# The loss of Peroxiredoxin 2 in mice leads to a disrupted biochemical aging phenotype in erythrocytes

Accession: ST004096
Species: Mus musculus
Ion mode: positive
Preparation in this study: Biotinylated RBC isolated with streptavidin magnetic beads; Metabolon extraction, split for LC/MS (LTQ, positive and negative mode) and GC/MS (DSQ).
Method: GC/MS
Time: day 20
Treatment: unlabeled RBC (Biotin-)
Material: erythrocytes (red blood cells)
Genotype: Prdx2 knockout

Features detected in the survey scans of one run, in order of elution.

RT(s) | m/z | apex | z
444 | 96.0 | 8.1e4 | -
445 | 69.1 | 8.4e4 | -
445 | 55.1 | 8.4e4 | -
446 | 299.2 | 7.9e4 | -
447 | 174.3 | 1.4e5 | -
447 | 72.3 | 1.3e5 | -
447 | 131.1 | 6.9e4 | -
447 | 248.2 | 1.7e5 | 1
447 | 173.8 | 7.0e4 | -
448 | 206.2 | 8.1e4 | -
448 | 133.0 | 6.7e4 | -
448 | 145.7 | 7.2e4 | -
448 | 209.1 | 6.6e4 | -
449 | 72.4 | 1.4e5 | -
449 | 120.1 | 6.4e4 | -
449 | 96.1 | 7.3e4 | -
451 | 146.7 | 2.6e5 | -
451 | 69.1 | 1.1e5 | -
451 | 96.3 | 6.5e4 | -
452 | 77.4 | 7.0e4 | -
453 | 191.2 | 9.4e4 | -
453 | 74.1 | 9.7e4 | -
453 | 96.1 | 7.8e4 | -
453 | 66.1 | 7.2e4 | -
456 | 133.1 | 8.8e4 | -
457 | 206.6 | 1.5e5 | -
457 | 69.2 | 1.1e5 | -
458 | 190.9 | 1.1e5 | -
458 | 146.4 | 7.0e4 | -
459 | 252.1 | 8.6e4 | -
459 | 209.1 | 7.7e4 | -
459 | 174.2 | 8.7e4 | -
460 | 70.0 | 7.7e4 | -
460 | 144.1 | 7.5e4 | -
460 | 230.2 | 1.6e5 | 1
460 | 146.0 | 1.6e5 | -
460 | 188.2 | 1.0e5 | -
460 | 229.2 | 6.6e4 | -
460 | 192.2 | 7.8e4 | -
461 | 163.0 | 1.9e5 | 1
461 | 76.1 | 7.7e4 | -
462 | 327.0 | 8.6e4 | -
462 | 206.2 | 8.5e4 | -
463 | 96.0 | 8.0e4 | -
464 | 208.9 | 7.5e4 | -
464 | 160.1 | 6.7e4 | -
464 | 71.1 | 2.8e5 | -
464 | 208.2 | 1.8e5 | -
465 | 58.1 | 1.1e5 | -
465 | 70.0 | 8.2e4 | -
465 | 74.1 | 1.3e5 | -
465 | 282.3 | 7.2e4 | -
465 | 281.1 | 2.1e5 | 1
465 | 326.9 | 7.5e4 | -
466 | 193.1 | 7.2e4 | -
466 | 145.6 | 8.3e4 | -
466 | 204.2 | 6.5e4 | -
466 | 78.1 | 7.6e4 | -
467 | 205.2 | 6.4e4 | -
468 | 265.0 | 1.0e5 | -
468 | 66.2 | 8.8e4 | -
468 | 266.3 | 6.4e4 | -
469 | 72.2 | 2.3e5 | -
469 | 150.2 | 2.1e5 | -
469 | 131.1 | 1.1e5 | -
469 | 145.9 | 1.0e5 | -
469 | 59.2 | 7.4e4 | -
469 | 145.1 | 6.5e4 | -
469 | 55.0 | 1.3e5 | -
469 | 118.3 | 7.3e4 | -
469 | 96.0 | 7.0e4 | -
469 | 116.0 | 6.4e4 | -
470 | 133.0 | 2.9e5 | -
470 | 90.1 | 2.7e5 | -
470 | 78.1 | 2.5e5 | -
470 | 189.3 | 1.8e5 | -
470 | 103.1 | 1.7e5 | -
470 | 79.0 | 1.3e5 | -
470 | 115.1 | 1.1e5 | -
470 | 69.1 | 9.9e4 | -
470 | 120.1 | 9.5e4 | -
470 | 76.1 | 8.9e4 | -
470 | 64.2 | 8.6e4 | -
470 | 51.1 | 7.8e4 | -
470 | 63.0 | 7.5e4 | -
470 | 134.2 | 6.9e4 | -
470 | 65.1 | 3.0e5 | -
470 | 104.2 | 2.3e5 | -
470 | 55.2 | 2.2e5 | -
470 | 282.1 | 2.0e5 | -
470 | 283.2 | 1.5e5 | 1
470 | 119.1 | 1.3e5 | -
470 | 89.2 | 1.3e5 | -
470 | 133.4 | 1.2e5 | -
470 | 56.2 | 1.1e5 | -
470 | 369.2 | 1.1e5 | 1
470 | 70.1 | 8.9e4 | -
470 | 116.9 | 8.9e4 | -
470 | 106.1 | 8.6e4 | -
470 | 221.3 | 7.7e4 | -
